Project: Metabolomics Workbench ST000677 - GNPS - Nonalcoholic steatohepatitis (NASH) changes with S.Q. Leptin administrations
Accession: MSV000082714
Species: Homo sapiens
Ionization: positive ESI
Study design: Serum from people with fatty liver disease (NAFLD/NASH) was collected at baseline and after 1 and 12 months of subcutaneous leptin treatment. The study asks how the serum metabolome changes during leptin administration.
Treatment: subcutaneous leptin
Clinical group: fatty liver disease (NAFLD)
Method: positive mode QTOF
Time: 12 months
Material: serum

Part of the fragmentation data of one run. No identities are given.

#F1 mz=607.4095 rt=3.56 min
(59.0630 6%) (165.0909 12%) (184.0759 2%) (217.0969 2%) (301.1344 1%) (329.1804 1%) (329.2352 2%) (429.3681 6%) (572.4915 2%) (572.5148 1%) (589.3928 3%) (590.3406 1%) (590.4864 2%) (607.4105 100%)

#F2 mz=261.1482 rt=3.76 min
(98.9757 100%) (99.9813 28%) (139.9995 40%) (141.0058 12%) (149.0202 10%) (158.9983 13%) (159.0366 3%) (160.0325 16%) (184.1003 7%) (200.0666 15%) (201.0210 26%) (201.0646 42%)

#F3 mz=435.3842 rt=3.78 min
(88.1133 3%) (89.0633 1%) (157.0804 2%) (211.0800 1%) (279.2297 1%) (301.1495 1%) (375.2482 1%) (399.3164 1%) (400.3311 2%) (417.3408 4%) (417.3845 3%) (418.1616 1%) (418.3405 1%) (435.3784 100%)

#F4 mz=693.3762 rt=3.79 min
(59.0622 3%) (301.1401 5%) (302.1447 5%) (303.1465 2%) (413.2657 7%) (414.2697 15%) (415.2712 11%) (633.3020 1%) (633.4489 1%) (691.1818 1%) (693.3759 100%)

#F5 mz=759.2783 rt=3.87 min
(59.0636 6%) (184.0728 31%) (217.1604 3%) (219.1755 7%) (369.1899 4%) (413.2683 3%) (468.2071 4%) (524.2831 11%) (639.4224 2%) (655.3885 2%) (699.2297 10%) (699.3569 4%) (699.4424 4%) (759.2828 100%)

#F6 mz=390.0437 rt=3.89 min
(95.0864 32%) (149.0186 48%) (149.0273 35%) (150.0254 25%) (245.2265 27%) (341.1985 17%) (349.0519 41%) (355.0788 31%) (355.2038 22%) (355.2416 100%) (355.2839 34%) (355.2916 22%) (373.1270 18%) (373.2415 23%)

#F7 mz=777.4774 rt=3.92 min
(163.1098 3%) (179.1055 7%) (217.1585 5%) (219.1737 41%) (346.1782 3%) (468.2058 3%) (524.2768 18%) (592.2690 7%) (648.3253 42%) (686.3779 6%) (704.3885 15%) (742.4424 6%) (742.4659 2%) (777.4810 100%)

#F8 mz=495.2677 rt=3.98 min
(301.1408 4%) (413.2654 100%) (495.2739 20%)

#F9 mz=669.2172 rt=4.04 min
(59.0625 8%) (203.1424 3%) (219.1735 100%) (279.0989 4%) (391.1191 2%) (413.2727 4%) (413.2888 2%) (540.3004 3%) (596.3610 17%) (596.3842 24%) (609.2383 3%) (669.2227 38%)

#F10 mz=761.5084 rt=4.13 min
(179.1059 5%) (219.1738 100%) (688.3961 5%) (744.4562 15%)

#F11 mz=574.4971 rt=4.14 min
(149.0223 33%) (205.0853 30%) (279.1587 85%) (279.2315 4%) (296.1852 5%) (311.2990 3%) (401.4130 4%) (419.4240 18%) (437.4353 51%) (465.4310 27%) (473.3614 4%) (521.4440 10%) (539.4569 26%) (557.4642 100%)

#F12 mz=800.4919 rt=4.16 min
(59.0627 3%) (149.0229 3%) (150.0270 1%) (167.0311 1%) (184.0725 1%) (279.1575 1%) (391.2836 9%) (392.2877 16%) (393.2893 8%) (409.3195 1%) (718.3358 1%) (782.5632 1%) (797.9506 1%) (800.4911 100%)

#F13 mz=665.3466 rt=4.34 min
(119.0853 11%) (133.0639 11%) (235.1480 4%) (237.1626 19%) (279.1223 7%) (307.1163 3%) (411.1792 10%) (429.1904 7%) (441.1876 5%) (531.2672 3%) (545.2507 5%) (603.4375 4%) (605.4467 2%) (665.3472 100%)

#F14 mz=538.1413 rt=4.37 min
(147.0640 2%) (207.0312 38%) (223.0635 100%) (225.0409 3%) (281.0502 82%) (297.0799 14%) (299.0607 19%) (397.3642 5%) (415.0350 5%) (480.2362 2%) (480.2603 4%) (503.1050 8%) (521.1180 56%) (538.1447 49%)

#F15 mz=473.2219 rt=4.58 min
(147.0195 11%) (147.1162 3%) (165.0299 4%) (210.9914 3%) (229.0010 4%) (305.0330 5%) (361.0951 11%) (417.1579 100%) (473.2206 52%)

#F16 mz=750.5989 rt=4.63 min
(184.0702 4%) (301.1369 3%) (411.9732 3%) (413.2650 100%) (695.5043 2%)

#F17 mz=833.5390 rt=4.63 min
(163.1111 2%) (219.1728 4%) (335.1789 1%) (417.1577 43%) (486.2261 1%) (491.4650 2%) (498.2145 2%) (592.2638 11%) (648.3240 8%) (704.3980 5%) (760.4431 2%) (798.5106 2%) (815.5630 1%) (833.5389 100%)

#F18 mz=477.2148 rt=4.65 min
(159.0806 2%) (193.0413 2%) (213.1633 3%) (215.1419 10%) (223.0521 14%) (243.1739 4%) (271.2052 17%) (279.1158 25%) (305.0334 13%) (335.1769 47%) (361.0969 35%) (417.1590 100%) (477.2169 8%)

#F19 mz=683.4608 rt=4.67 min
(59.0628 5%) (336.1832 2%) (454.1144 1%) (455.1198 1%) (509.1776 1%) (510.1881 5%) (511.1927 8%) (566.2566 2%) (567.2515 6%) (621.3240 1%) (622.3121 11%) (623.3126 57%) (683.4609 100%)

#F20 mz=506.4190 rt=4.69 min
(88.1123 53%) (116.1445 4%) (227.1971 8%) (321.0269 6%) (377.0745 5%) (377.0983 24%) (377.1750 15%) (386.3011 5%) (433.1425 13%) (433.1715 13%) (489.2101 31%) (489.3161 11%) (489.4384 4%) (506.4184 100%)

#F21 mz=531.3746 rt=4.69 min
(59.0625 11%) (119.0851 4%) (364.3064 4%) (397.2111 6%) (413.2646 4%) (464.4184 3%) (531.3764 100%)

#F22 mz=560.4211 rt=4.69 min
(88.1131 11%) (507.2361 2%) (525.4423 8%) (543.3978 3%) (543.4282 5%) (560.4261 100%)

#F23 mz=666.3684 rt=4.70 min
(335.1754 2%) (453.1216 2%) (509.1830 10%) (565.2480 8%) (621.3094 86%) (666.3672 100%)

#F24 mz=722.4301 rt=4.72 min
(102.1284 31%) (509.1834 8%) (565.2442 6%) (621.3091 100%) (722.4238 94%)

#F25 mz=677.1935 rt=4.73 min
(184.0739 100%) (185.0778 13%) (579.5140 6%) (616.1467 10%) (617.1550 10%) (617.1772 56%) (617.2019 10%) (675.3309 10%)

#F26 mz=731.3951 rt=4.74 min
(111.0522 2%) (111.0917 41%) (184.0739 7%) (590.4496 1%) (621.3022 3%) (621.3322 1%) (643.3181 3%) (713.4550 5%) (731.3907 100%)

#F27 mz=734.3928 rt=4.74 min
(114.0900 3%) (184.0730 2%) (509.1817 5%) (565.2451 5%) (621.3077 100%) (734.3898 81%)

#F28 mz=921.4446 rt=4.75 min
(301.1402 18%) (643.2893 100%) (921.4410 72%)

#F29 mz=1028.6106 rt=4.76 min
(391.2813 2%) (509.1832 4%) (565.2460 8%) (621.3087 100%) (638.3347 42%) (1028.6149 14%)

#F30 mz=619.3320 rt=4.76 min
(509.1778 100%) (565.2336 26%) (602.3661 82%)

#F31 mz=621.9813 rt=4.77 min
(223.0518 34%) (271.2047 17%) (272.2089 10%) (279.1148 28%) (280.1174 12%) (335.1772 24%) (336.1804 17%) (433.1533 14%) (453.1218 39%) (454.1263 27%) (509.1849 100%) (510.1890 96%) (565.2476 51%) (566.2508 71%)

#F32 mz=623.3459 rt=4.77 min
(223.0509 12%) (224.0549 9%) (272.2083 9%) (279.1144 11%) (280.1157 12%) (335.1750 9%) (336.1803 14%) (337.1825 12%) (454.1241 19%) (455.1287 25%) (510.1875 52%) (511.1909 100%) (566.2495 27%) (567.2527 92%)

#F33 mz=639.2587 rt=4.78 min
(223.0512 5%) (272.2085 5%) (279.1139 6%) (280.1172 5%) (335.1764 8%) (336.1803 9%) (453.1217 7%) (454.1253 10%) (509.1837 17%) (510.1870 22%) (565.2471 11%) (566.2490 32%) (621.3093 13%) (622.3114 100%)

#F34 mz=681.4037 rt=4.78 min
(215.1423 3%) (223.0513 5%) (271.2052 8%) (279.1140 8%) (335.1764 13%) (397.0595 2%) (453.1218 12%) (509.1834 35%) (565.2458 41%) (619.3278 2%) (621.3079 100%) (622.3177 5%)

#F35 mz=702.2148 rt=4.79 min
(223.0630 11%) (266.9993 8%) (281.0500 12%) (297.0833 8%) (315.0920 3%) (341.0147 23%) (355.0689 49%) (371.0999 51%) (429.0875 36%) (445.1175 37%) (643.2932 10%) (644.2937 20%) (667.1763 11%) (702.2123 100%)

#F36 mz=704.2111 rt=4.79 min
(343.0154 8%) (355.0678 16%) (356.0697 9%) (357.0660 20%) (371.0982 15%) (372.0999 8%) (373.0993 19%) (429.0838 7%) (431.0859 16%) (445.1158 7%) (447.1176 17%) (644.2926 50%) (669.1720 9%) (704.2082 100%)

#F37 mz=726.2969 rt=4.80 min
(643.2910 7%) (644.2934 100%) (685.2284 38%) (726.2907 74%)

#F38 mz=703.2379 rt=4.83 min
(223.0623 4%) (341.0153 5%) (342.0182 5%) (355.0696 12%) (356.0698 13%) (371.0995 13%) (372.1019 14%) (429.0885 6%) (430.0898 12%) (445.1188 7%) (446.1206 13%) (643.2887 100%) (645.2945 5%) (668.1772 7%)

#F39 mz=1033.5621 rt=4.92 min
(413.2648 60%) (643.2907 42%) (1033.5675 100%)

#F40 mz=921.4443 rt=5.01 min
(301.1405 27%) (643.2916 99%) (921.4437 100%)

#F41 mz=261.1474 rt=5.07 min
(98.9755 100%) (99.9788 47%) (127.0774 17%) (140.0090 30%) (141.0031 33%) (158.9967 23%) (159.0273 53%) (159.9994 72%) (160.0270 32%) (200.0593 16%) (201.0331 31%) (201.0634 36%) (203.0595 16%) (220.0958 16%)

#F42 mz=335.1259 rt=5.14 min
(88.1146 3%) (128.9524 1%) (149.0217 8%) (191.0760 1%) (256.9570 8%) (335.1221 100%)

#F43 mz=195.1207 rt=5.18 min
(88.1085 16%) (89.0610 7%) (98.9776 63%) (135.0443 16%) (136.0425 12%) (149.0205 13%) (153.0800 13%) (153.1380 17%) (163.0399 4%) (177.1246 9%) (195.1210 100%)

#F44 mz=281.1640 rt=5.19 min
(121.0281 4%) (122.0350 2%) (123.0313 4%) (149.0214 63%) (150.0260 67%) (151.0273 100%) (205.0840 3%) (206.0886 9%) (207.0898 17%) (281.1639 24%)

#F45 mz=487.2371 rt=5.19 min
(88.1087 2%) (97.0734 3%) (117.0135 2%) (147.0205 12%) (147.1208 3%) (165.0360 5%) (209.0771 3%) (228.9998 4%) (305.0398 3%) (361.0919 10%) (417.1574 100%) (452.3595 2%) (487.2362 69%)

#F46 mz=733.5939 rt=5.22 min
(184.0725 22%) (675.5420 100%) (733.5925 22%)

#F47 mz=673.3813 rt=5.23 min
(59.0595 7%) (71.0624 12%) (184.0744 39%) (613.4527 18%) (656.4124 12%) (673.3821 100%)

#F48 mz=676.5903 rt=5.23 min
(124.9998 3%) (184.0727 100%) (185.0757 34%) (658.5330 9%) (674.3905 5%)

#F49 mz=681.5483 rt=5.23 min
(59.0618 1%) (279.1060 1%) (468.4758 1%) (474.4622 2%) (492.4729 1%) (498.4862 11%) (509.1849 3%) (565.2355 1%) (565.2582 1%) (621.3107 11%) (622.4750 23%) (664.4503 1%) (681.5498 100%)

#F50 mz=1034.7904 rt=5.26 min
(413.2663 5%) (414.2757 4%) (514.4597 2%) (638.4469 16%) (643.2791 4%) (643.3115 3%) (644.2932 11%) (697.5221 100%) (698.5416 5%) (1034.7869 81%)

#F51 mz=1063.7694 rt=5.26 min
(514.4456 4%) (638.4373 8%) (638.4597 4%) (697.5261 100%) (698.5086 2%) (699.5479 3%) (775.5209 3%) (823.5089 8%) (1033.8899 3%) (1033.9194 4%)

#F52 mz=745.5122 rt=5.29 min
(184.0724 3%) (219.1730 17%) (220.1755 7%) (633.3369 8%) (689.3953 10%) (713.4855 100%) (745.5135 74%)

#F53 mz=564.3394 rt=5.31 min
(173.0793 2%) (219.1731 39%) (260.1601 14%) (263.1292 2%) (346.1791 31%) (397.3130 2%) (413.3113 5%) (413.3297 5%) (529.3845 3%) (529.4153 2%) (546.4781 3%) (547.3974 3%) (547.4274 3%) (564.3380 100%)

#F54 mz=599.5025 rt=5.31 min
(59.0626 2%) (209.0779 2%) (219.1722 2%) (313.2722 6%) (313.2926 2%) (321.2299 2%) (413.2671 6%) (518.4908 1%) (539.2355 2%) (564.4924 3%) (582.4235 1%) (582.4689 4%) (582.5305 2%) (599.4985 100%)

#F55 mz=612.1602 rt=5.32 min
(207.0328 13%) (223.0626 23%) (265.0187 3%) (266.9980 7%) (281.0499 82%) (297.0814 57%) (299.0646 9%) (355.0692 82%) (371.0949 7%) (373.0763 11%) (595.1315 19%) (595.1641 6%) (612.1641 100%)

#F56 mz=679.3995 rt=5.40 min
(59.0628 5%) (184.0729 14%) (185.0759 2%) (621.3439 7%) (677.2302 1%) (679.3925 100%)

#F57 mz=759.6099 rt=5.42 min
(184.0720 23%) (701.5557 100%)

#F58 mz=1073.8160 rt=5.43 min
(540.4658 2%) (540.4904 3%) (664.4572 11%) (723.5358 100%) (724.5581 3%) (1073.8140 68%)

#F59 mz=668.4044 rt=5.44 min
(159.0799 7%) (215.1440 4%) (231.0769 5%) (253.1239 7%) (301.1427 2%) (309.1829 2%) (539.2545 10%) (595.3144 28%) (651.3789 100%) (668.3976 27%)

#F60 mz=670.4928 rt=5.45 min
(119.0855 18%) (385.2927 3%) (413.3252 2%) (519.3668 4%) (533.3757 6%) (653.4384 100%)

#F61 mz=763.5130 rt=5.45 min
(111.0907 12%) (143.1553 9%) (184.0720 21%) (616.1761 3%) (704.4139 3%) (704.4993 3%) (704.5328 10%) (705.5203 100%) (723.5437 2%) (724.5314 5%) (726.5178 4%) (732.5241 5%) (746.5397 7%) (763.5168 83%)

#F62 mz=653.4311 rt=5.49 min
(105.0700 12%) (119.0873 100%) (133.0684 7%) (251.1367 4%) (301.1372 21%) (529.4894 12%) (533.3873 12%) (636.4706 7%)

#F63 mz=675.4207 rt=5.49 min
(184.0735 100%) (657.5336 2%) (675.4242 86%)

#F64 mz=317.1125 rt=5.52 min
(59.0627 4%) (71.0875 3%) (98.9728 2%) (102.0903 1%) (128.9513 1%) (256.9593 17%) (256.9705 3%) (258.2399 4%) (282.2470 3%) (298.9550 4%) (299.2589 2%) (300.1190 9%) (317.1152 100%)

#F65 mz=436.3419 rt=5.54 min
(71.0864 2%) (113.1297 3%) (149.0220 45%) (167.0321 12%) (261.0392 5%) (261.1456 7%) (279.1577 6%) (279.1679 4%) (377.1358 9%) (391.2847 61%) (406.2537 2%) (419.2557 6%) (419.3120 4%) (436.3426 100%)

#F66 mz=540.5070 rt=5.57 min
(59.0643 24%) (88.1101 1%) (161.1277 1%) (261.1104 3%) (469.4086 3%) (487.4659 11%) (491.4522 7%) (505.4283 5%) (505.4506 5%) (505.4744 9%) (523.3941 7%) (523.4651 9%) (540.5087 100%)

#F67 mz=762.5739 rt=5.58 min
(184.0733 16%) (621.4887 2%) (704.5210 100%) (762.5727 56%)

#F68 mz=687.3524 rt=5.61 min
(59.0618 4%) (113.1346 7%) (149.0252 36%) (149.0383 6%) (163.1147 3%) (167.0349 12%) (184.0771 15%) (279.1568 53%) (280.1653 39%) (391.2799 33%) (391.3004 23%) (392.2856 100%) (392.3095 16%) (627.3354 5%)

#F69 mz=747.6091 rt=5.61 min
(184.0718 29%) (689.5587 100%) (729.6031 2%) (747.5990 63%)

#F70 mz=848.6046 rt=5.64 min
(184.0726 42%) (506.4842 33%) (665.4976 39%) (665.5263 45%) (730.5400 69%) (731.5598 52%) (761.5902 39%) (788.5195 100%) (788.5767 30%) (789.5021 65%) (789.5495 30%) (790.5086 30%) (790.5512 82%) (830.6050 92%)

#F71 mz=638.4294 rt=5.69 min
(88.1128 10%) (279.1117 4%) (335.1742 4%) (453.1226 6%) (509.1841 15%) (565.2394 14%) (619.3265 2%) (621.3084 100%) (638.4334 51%)

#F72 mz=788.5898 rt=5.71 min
(184.0726 12%) (730.5365 100%) (788.5898 27%)

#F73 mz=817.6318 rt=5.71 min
(184.0729 9%) (219.1726 5%) (688.3932 3%) (730.5368 100%) (744.4600 3%) (759.5700 6%)

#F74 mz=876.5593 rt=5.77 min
(671.5002 1%) (693.4825 12%) (817.4740 11%) (876.5477 100%)

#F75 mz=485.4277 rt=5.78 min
(59.0641 100%) (88.1142 2%) (219.0664 14%) (256.2560 44%) (425.3631 13%) (467.3681 9%) (468.3099 5%) (468.4143 21%) (468.4688 5%)

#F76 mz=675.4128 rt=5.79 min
(184.0722 58%) (617.1701 7%) (657.5427 3%) (658.5384 1%) (675.4209 100%)

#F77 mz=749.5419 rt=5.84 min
(184.0731 4%) (185.0760 1%) (502.3209 1%) (566.4967 6%) (577.5168 13%) (622.4366 1%) (690.4799 10%) (691.5686 2%) (718.5485 1%) (747.1793 1%) (749.5482 100%)

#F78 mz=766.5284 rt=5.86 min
(184.0726 5%) (577.5184 100%) (625.5168 9%) (725.5499 2%) (749.5289 10%) (756.5556 3%) (757.5620 3%) (758.5607 3%)

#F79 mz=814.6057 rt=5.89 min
(184.0728 11%) (756.5522 100%) (814.6062 26%)

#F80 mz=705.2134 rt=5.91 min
(124.9998 4%) (184.0728 100%) (185.0757 29%) (186.0771 8%) (686.5662 3%) (687.5673 3%)

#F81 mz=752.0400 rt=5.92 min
(184.0745 23%) (185.0806 8%) (542.4777 21%) (542.5085 20%) (595.4562 12%) (595.4832 13%) (666.4728 10%) (666.4985 8%) (704.5862 14%) (705.5882 17%) (719.4415 8%) (722.5447 7%) (725.5488 100%) (752.0446 33%)

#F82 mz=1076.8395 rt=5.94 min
(542.4909 4%) (666.4863 13%) (725.5533 100%) (726.5565 3%) (1076.8380 58%)

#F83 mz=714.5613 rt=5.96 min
(184.0731 15%) (542.4898 7%) (573.4843 100%) (666.4826 15%) (703.5691 52%)

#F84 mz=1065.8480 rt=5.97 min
(184.0720 10%) (666.4911 10%) (703.5737 100%) (704.5798 6%) (725.5563 48%) (726.5574 3%) (1065.8395 52%)

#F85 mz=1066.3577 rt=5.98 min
(184.0710 12%) (184.0953 2%) (666.4949 9%) (667.4848 7%) (703.5771 100%) (704.5787 53%) (725.5588 72%) (726.5601 32%) (778.5230 2%) (1066.3438 88%)

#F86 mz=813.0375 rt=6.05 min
(184.0724 42%) (341.3009 11%) (500.3037 9%) (502.3317 14%) (627.5350 50%) (628.5345 15%) (778.5193 8%) (798.5565 8%) (804.5301 14%) (804.5524 12%) (804.5933 8%) (805.5576 17%) (806.5795 16%) (813.0276 100%)

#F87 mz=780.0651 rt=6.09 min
(146.9793 5%) (184.0727 100%) (595.4684 8%) (596.4684 45%) (597.4749 6%) (719.4533 6%) (720.4660 45%) (721.4743 4%) (756.5557 4%) (778.5558 5%)

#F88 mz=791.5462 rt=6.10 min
(184.0723 6%) (369.3539 4%) (370.3526 3%) (405.3945 2%) (595.4634 3%) (608.4736 3%) (650.5147 4%) (732.4777 3%) (733.5419 2%) (745.4713 4%) (778.5349 28%) (779.5312 2%) (782.5688 2%) (791.5484 100%)

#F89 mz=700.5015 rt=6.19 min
(252.2673 3%) (264.2682 37%) (282.2781 4%) (490.4967 2%) (502.4967 13%) (504.5122 3%) (520.5072 49%) (538.5178 7%) (682.5605 100%) (683.4769 14%)

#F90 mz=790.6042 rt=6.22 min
(184.0727 14%) (732.5513 100%)

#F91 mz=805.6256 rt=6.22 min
(146.9814 6%) (184.0721 100%) (600.5046 9%) (621.4816 12%) (622.4847 53%) (732.5499 6%) (745.4659 7%) (745.4943 5%) (746.4807 67%) (782.5637 32%) (804.0021 6%)
